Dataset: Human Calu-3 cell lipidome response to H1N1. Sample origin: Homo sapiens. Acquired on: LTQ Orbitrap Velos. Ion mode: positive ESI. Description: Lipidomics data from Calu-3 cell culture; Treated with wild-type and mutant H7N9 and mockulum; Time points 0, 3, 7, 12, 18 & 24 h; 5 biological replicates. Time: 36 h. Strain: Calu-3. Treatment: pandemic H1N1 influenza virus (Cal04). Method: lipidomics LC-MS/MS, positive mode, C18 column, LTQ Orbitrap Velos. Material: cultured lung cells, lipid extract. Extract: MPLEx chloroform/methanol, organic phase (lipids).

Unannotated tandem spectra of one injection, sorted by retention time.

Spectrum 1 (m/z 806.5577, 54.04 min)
747.4848  7
623.4936  58
601.5118  36
467.2476  3
465.2317  5
265.2495  3
263.2336  2
184.0711  41
146.9800  100
109.1000  3
95.0845  3

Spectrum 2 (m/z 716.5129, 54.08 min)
657.8563  21
656.6418  18
575.6044  94
482.5483  11
468.7860  8
400.8137  8
221.8079  12
206.2047  4
184.0625  100

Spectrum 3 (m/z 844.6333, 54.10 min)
827.2355  6
826.6012  21
786.7145  6
785.6521  5
757.6414  5
746.6428  10
678.0330  5
673.4729  5
661.5440  6
659.6405  28
564.2890  5
562.2383  10
557.5851  6
520.1929  7
264.1948  7
186.0038  9
185.0191  28
183.9692  100

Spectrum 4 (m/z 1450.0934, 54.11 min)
1391.1355  4
1390.0536  7
943.6930  4
942.6423  8
941.6503  6
874.7607  4
873.6635  3
773.6729  16
772.5763  13
760.6129  20
759.6363  100
758.6332  87
706.7452  3
705.6152  11
704.6002  10
692.6191  18
691.6151  79
690.6054  73

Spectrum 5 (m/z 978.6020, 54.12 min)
961.8247  43
960.7756  100
932.9739  23
920.1675  19
916.7471  11
891.8246  26
890.6677  11
880.7631  25
876.4797  31
785.9305  21
784.7905  89
743.9368  14
699.3875  32
631.5392  25
609.3701  28
577.7333  12
372.0814  23
222.1611  16

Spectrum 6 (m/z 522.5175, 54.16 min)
522.5181  100
504.5075  11
284.2914  23
281.0472  1
280.2599  2
266.2810  18
256.2605  43
254.2810  1
184.0711  5
149.0432  1
137.1309  1
123.1153  2
111.1158  1
109.1000  5
104.1059  2
97.1002  2
95.0845  8

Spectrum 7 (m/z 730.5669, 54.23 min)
713.6854  2
700.6030  3
687.4860  7
671.5272  19
670.5947  28
606.6135  15
585.5050  5
584.6670  7
576.6903  6
575.6483  4
568.5246  4
546.4797  2
468.2355  2
465.3375  5
294.2718  4
292.2552  59
290.2615  6
183.9749  100

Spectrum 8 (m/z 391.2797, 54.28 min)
349.2257  6
293.2772  100
149.1053  3
114.8857  3

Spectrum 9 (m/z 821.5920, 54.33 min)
765.3755  12
638.4200  6
186.0749  10
185.0745  20
184.0708  100
124.9983  2

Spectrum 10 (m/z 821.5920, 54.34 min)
803.7686  24
792.4769  7
765.4833  100
763.5629  71
762.5901  36
723.5557  9
680.6664  7
639.6703  33
638.5490  66
637.5853  6
636.6302  8
565.5610  6
506.8652  9
491.3364  19
221.1255  8
186.1485  16
185.1783  21
184.1001  71

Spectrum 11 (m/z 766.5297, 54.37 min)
625.5110  100
393.2949  7
339.2853  95
330.2752  10
265.2495  14
203.1768  17
184.0711  53
135.1152  9
133.0997  9
131.0840  6
121.0998  12
119.0842  13
109.1000  10
107.0843  7
105.0688  7
95.0846  17
93.0689  7
91.0532  9

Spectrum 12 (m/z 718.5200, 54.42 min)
704.2501  3
701.5878  13
660.5690  15
658.7988  18
615.5299  11
577.5090  35
380.3017  10
350.1113  8
293.9710  4
185.1080  11
184.0888  100
180.9566  32

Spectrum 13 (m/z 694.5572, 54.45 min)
186.0752  12
185.0746  26
184.0710  100
124.9982  2

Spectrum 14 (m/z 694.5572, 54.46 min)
484.4508  2
186.0141  12
185.0063  32
184.0185  100

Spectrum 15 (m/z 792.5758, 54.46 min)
733.5093  3
651.5352  16
607.6368  15
605.8743  2
552.3712  4
551.4006  3
185.9872  4
184.9675  10
183.9747  100

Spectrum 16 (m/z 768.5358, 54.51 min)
709.5488  62
670.6024  2
627.5800  100
626.6078  14
625.5862  7
585.5597  11
184.0453  27

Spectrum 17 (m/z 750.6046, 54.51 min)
360.2574  2
187.0785  7
186.0753  31
185.0747  29
184.0710  100
124.9986  3
97.0998  2

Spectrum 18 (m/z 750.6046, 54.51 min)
732.5790  100
719.6819  18
695.2946  19
694.6429  9
652.5461  17
556.7690  38
497.4624  52
455.1158  33
186.0110  23
183.9901  57

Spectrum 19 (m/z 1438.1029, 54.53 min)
1379.2251  6
929.6522  12
875.6934  4
761.6284  2
760.5970  13
748.6503  2
747.6372  12
746.5946  82
706.6400  11
693.2467  4
692.5968  100
691.6299  10
690.6194  7

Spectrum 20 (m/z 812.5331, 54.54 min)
794.9263  12
769.6342  5
754.2311  11
753.5670  100
725.5823  13
714.5887  8
689.5322  20
650.6631  8
649.4061  5
627.5320  4
613.5512  7
605.6572  31
531.0096  6
492.4361  6
391.3820  6
306.1436  8
207.8740  7
184.0627  34

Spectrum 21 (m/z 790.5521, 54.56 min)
747.5867  5
731.6959  4
649.5828  8
605.5341  49
550.4224  17
480.4526  5
183.9752  100

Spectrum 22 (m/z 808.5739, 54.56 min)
790.6625  4
751.0955  4
749.5648  43
748.3427  4
646.6633  44
631.2407  3
628.7484  91
625.4717  15
624.8475  3
623.7734  3
616.7354  7
603.6959  4
540.1617  3
530.4556  4
522.6009  3
382.1745  3
222.0530  4
184.0065  100

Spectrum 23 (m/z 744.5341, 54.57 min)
603.5181  25
602.5154  5
601.5120  2
186.0753  3
185.0744  12
184.0710  100

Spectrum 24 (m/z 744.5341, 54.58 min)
738.0994  8
725.6677  11
684.4371  7
682.6183  4
647.6575  8
645.6428  12
607.5896  5
603.6902  7
597.5587  8
588.3171  4
575.3695  3
462.5129  4
421.0911  8
341.2572  2
323.3370  3
185.1721  21
184.0474  100

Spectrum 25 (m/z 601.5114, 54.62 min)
601.5114  54
265.2493  22
263.2337  17
163.1461  15
161.1305  12
149.1306  23
147.1151  10
137.1308  16
135.1152  43
133.0995  15
123.1154  34
121.0998  49
111.1156  14
109.1000  63
107.0843  27
97.1001  30
95.0845  100
93.0689  27

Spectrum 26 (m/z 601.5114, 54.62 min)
545.6110  12
527.5762  34
509.5602  10
339.3270  6
321.2992  18
320.2676  7
319.2375  100
265.2097  77
263.1811  49
249.1648  8
247.1769  14
245.1982  18
189.1399  12
177.0433  7
175.1763  8
163.0349  12
149.0722  11
135.0913  13

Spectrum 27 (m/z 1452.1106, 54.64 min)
1393.1935  6
1392.1508  8
943.6718  5
942.6954  13
941.6063  8
876.6973  5
774.6001  4
773.6238  17
772.6593  14
760.6290  23
759.6101  80
758.6320  58
746.5936  3
707.6365  12
706.6243  13
694.6288  19
693.6146  100
692.6453  96

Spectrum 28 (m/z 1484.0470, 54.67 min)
806.7302  2
792.6005  9
791.5977  10
790.5741  8
743.1899  2
742.5335  84
741.5094  2
706.6224  2
694.5581  2
693.5714  12
692.5524  15
602.1442  3
601.5235  100

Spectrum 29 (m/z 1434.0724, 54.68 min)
1375.0833  6
1374.1830  4
925.7966  9
901.8402  3
756.6764  15
743.6271  7
742.6188  100
741.8039  8
740.7484  3
732.8652  3
731.7534  10
730.8181  6
718.6946  24
717.6563  59
716.5771  52
706.6870  12
693.7799  3
692.6055  88

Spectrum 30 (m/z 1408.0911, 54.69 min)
1349.0425  5
899.6123  9
875.6110  6
730.5956  12
717.6029  3
716.5857  65
706.6515  11
693.3479  3
692.5601  100

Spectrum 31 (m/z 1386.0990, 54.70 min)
1327.0637  4
1326.0825  4
877.6837  5
876.6415  11
875.6611  6
708.6937  6
707.5908  16
706.6039  11
694.5842  35
693.5726  100
692.5902  80

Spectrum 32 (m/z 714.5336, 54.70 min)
714.5333  6
655.4587  89
531.4675  23
509.4864  80
211.2027  5
184.0709  38
146.9799  100

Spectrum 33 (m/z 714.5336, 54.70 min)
695.7441  4
686.4038  4
670.5604  5
657.3018  2
656.0734  11
655.4685  100
654.5687  10
393.1923  3
183.9975  2

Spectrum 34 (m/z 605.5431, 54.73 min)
605.5430  100
267.2650  8
265.2495  20
247.2392  9
165.1617  4
163.1463  4
151.1464  5
149.1307  10
137.1309  7
135.1153  17
123.1155  18
121.0998  19
111.1157  14
109.1000  32
107.0843  5
97.1002  24
95.0846  45
93.0689  5

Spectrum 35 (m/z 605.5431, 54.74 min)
549.4161  3
532.6266  5
531.6892  11
341.2935  14
322.3965  4
321.2185  14
268.3200  5
267.2560  33
266.2279  19
265.2535  100
249.2706  4
247.2299  20
165.1234  4
153.1168  4
151.1874  4
149.1893  7
137.1333  4
135.1378  7

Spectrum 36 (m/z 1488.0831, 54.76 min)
1429.2140  22
967.7292  26
796.6177  22
795.6970  21
784.7180  82
772.6969  100
768.7496  14
758.6191  22
756.7538  19
746.7226  77
742.7129  98
730.6831  21
718.2573  14
716.5950  93
704.6202  69
703.6349  20
693.6832  15
692.7018  24

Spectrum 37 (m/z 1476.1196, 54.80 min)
1417.2308  4
967.7101  8
875.6364  4
798.6368  17
785.6011  6
784.6364  78
784.0163  3
760.6820  3
759.6404  10
758.6177  9
718.5731  4
717.5841  10
716.5914  9
706.6934  10
693.5172  3
692.5959  100
691.7504  7
690.5839  3

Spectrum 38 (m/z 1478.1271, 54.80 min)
1419.0814  4
1418.1107  10
968.6835  14
967.7673  7
799.6272  18
798.6124  13
786.6688  20
785.6179  85
784.6451  67
759.7069  4
732.5170  7
719.6183  4
718.5922  5
707.6161  11
706.6708  11
694.5743  20
693.5770  95
692.5790  100

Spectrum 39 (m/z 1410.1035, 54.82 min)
1351.1357  4
1350.1610  6
901.6937  4
900.6838  8
899.7395  6
876.7303  4
875.7169  7
732.6529  6
731.6057  10
730.6147  8
718.6140  40
717.6196  54
716.6243  45
707.6469  9
706.5760  12
694.6140  17
693.6530  84
692.6458  100

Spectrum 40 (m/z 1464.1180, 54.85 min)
1405.2108  8
955.7775  13
929.6442  6
786.6807  14
772.5823  83
761.7087  8
760.6667  9
748.6975  8
747.6166  46
746.6380  56
732.6924  8
731.6239  6
718.6178  38
717.6053  44
716.6096  31
706.6422  13
692.6427  100
691.9033  7

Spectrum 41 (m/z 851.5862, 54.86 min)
834.0601  25
792.6528  30
764.5669  24
753.5333  23
748.6862  26
739.6237  31
710.5840  100
667.8009  48
666.6624  90
611.4066  30
594.6140  24
569.4720  37
567.0222  24
553.3787  65
513.4407  32
465.4102  28
307.0517  32
229.1215  22

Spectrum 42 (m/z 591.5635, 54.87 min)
390.0862  9
323.2901  15
265.2498  50
247.2388  32
177.1625  10
149.1306  24
143.9299  8
137.1304  18
135.1153  54
123.1153  32
121.0997  49
111.1156  35
109.0999  73
107.0844  9
99.1158  14
97.1000  63
95.0844  100
92.1250  8

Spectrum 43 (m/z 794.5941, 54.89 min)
735.4979  100
653.6771  7
611.5211  16
185.9457  5
184.9894  16
183.9893  61

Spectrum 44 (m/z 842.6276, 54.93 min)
842.6179  31
825.5598  10
824.8174  35
799.4039  10
783.4602  43
782.7439  15
744.5740  18
711.2545  10
657.7059  95
656.8264  9
655.6569  8
564.5680  8
534.4315  8
509.5409  11
490.3688  29
464.3567  19
462.3598  15
184.0375  100

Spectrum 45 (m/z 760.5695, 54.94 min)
741.0864  5
734.3290  2
496.2121  3
340.3102  2
186.1374  8
185.1374  12
184.0270  100
166.0057  3

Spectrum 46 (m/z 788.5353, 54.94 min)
729.4728  6
647.4916  9
605.4818  2
603.5271  11
187.0785  2
186.0753  12
185.0743  17
184.0709  100
164.0065  4
146.9801  2

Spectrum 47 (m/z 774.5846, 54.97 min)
186.0304  13
185.0604  26
184.0260  100

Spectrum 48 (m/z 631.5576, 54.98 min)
631.5576  76
395.3110  11
341.3012  97
273.2541  11
161.1308  13
137.1309  15
135.1153  21
133.0996  13
123.1155  32
121.0998  30
119.0843  10
111.1156  20
109.1000  69
107.0844  14
97.1002  35
97.0638  12
95.0846  100
93.0689  15

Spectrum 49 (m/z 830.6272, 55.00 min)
812.6260  17
803.9623  11
802.6389  20
795.3735  5
771.6533  100
707.6351  7
647.5813  63
591.0968  19
535.2450  22
534.2631  77
531.6559  14
521.9506  14
438.3379  6
425.1004  12
424.0368  15
235.1945  14
198.1687  11
184.1190  49

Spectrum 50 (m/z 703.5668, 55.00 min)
694.0446  100
643.6583  34
642.7205  90
577.6735  100
490.3686  62
474.1544  27
206.9623  20

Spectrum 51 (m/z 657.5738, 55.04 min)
657.5718  15
205.1922  12
149.1305  13
145.0992  10
135.1151  34
133.0995  11
131.0840  13
123.1154  26
121.0997  52
119.0842  17
111.1156  11
109.0999  59
107.0843  55
105.0687  25
97.1001  29
95.0845  100
93.0688  80
91.0532  37

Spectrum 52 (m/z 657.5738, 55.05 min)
601.8010  8
583.7071  18
565.6792  15
511.5197  8
389.3184  8
375.3416  9
373.3302  100
355.2522  12
341.2807  60
317.3329  12
299.3020  41
267.2421  16
261.0776  8
219.2296  22
217.2018  21
205.1407  15
173.1356  9
145.1173  21

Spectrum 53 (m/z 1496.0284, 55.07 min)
1298.5106  17
1155.2467  5
534.3365  4
495.7475  4
385.2681  11
368.2068  3
368.1889  3
358.4068  5
326.3825  3
281.9398  3
258.3151  4
184.0708  100
107.9252  4
105.9775  4
104.1051  4

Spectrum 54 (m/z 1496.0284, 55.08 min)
975.7723  3
970.8752  10
792.7132  5
780.6131  3
749.2215  2
748.5201  100
730.6031  7
704.5698  2
607.6073  8
385.3553  14
364.2388  22

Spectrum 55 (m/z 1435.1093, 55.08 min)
1377.2175  4
1376.0107  2
901.6932  7
743.6188  3
742.6451  2
733.7206  3
732.6380  14
731.7017  4
730.6124  3
720.5931  5
719.5912  26
718.6158  100
717.6275  16
716.6573  14
693.6353  4
692.6174  3

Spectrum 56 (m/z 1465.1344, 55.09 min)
1406.2810  16
956.6680  16
787.7205  15
786.6362  15
774.7336  24
773.6375  84
772.5990  62
748.5985  19
747.6135  53
746.6909  46
720.6599  20
719.6328  88
718.6047  83
707.6320  14
706.6047  14
694.5633  19
693.5741  94
692.6057  100

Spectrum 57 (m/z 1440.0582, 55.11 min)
1381.2246  9
1380.1628  10
930.7249  9
761.7057  9
748.6694  13
747.5978  49
746.5995  43
735.6718  10
734.6631  9
733.7140  12
721.6359  38
720.6226  100
719.6140  76
718.6482  30
707.6648  7
694.6340  21
693.5938  70
692.7056  44

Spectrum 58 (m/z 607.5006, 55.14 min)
589.6285  9
551.2231  3
533.6486  4
515.5982  2
311.3341  3
309.3085  4
279.2746  100
277.3159  2
267.2935  9
265.2719  12
261.3148  4
249.3140  4
247.2280  3
237.1781  3
227.2188  3
163.1543  2
159.1340  2
135.1122  4

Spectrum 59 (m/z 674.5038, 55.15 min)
561.3400  12
421.6866  6
364.3324  100

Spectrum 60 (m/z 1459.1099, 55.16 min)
950.6456  12
781.6825  14
780.6600  14
768.5872  27
767.5844  80
766.6033  60
756.6613  16
743.7213  21
742.5956  78
732.7140  14
718.6553  89
717.6257  12
716.5142  10
707.7347  10
706.5548  13
694.6718  17
693.5811  92
692.5714  100
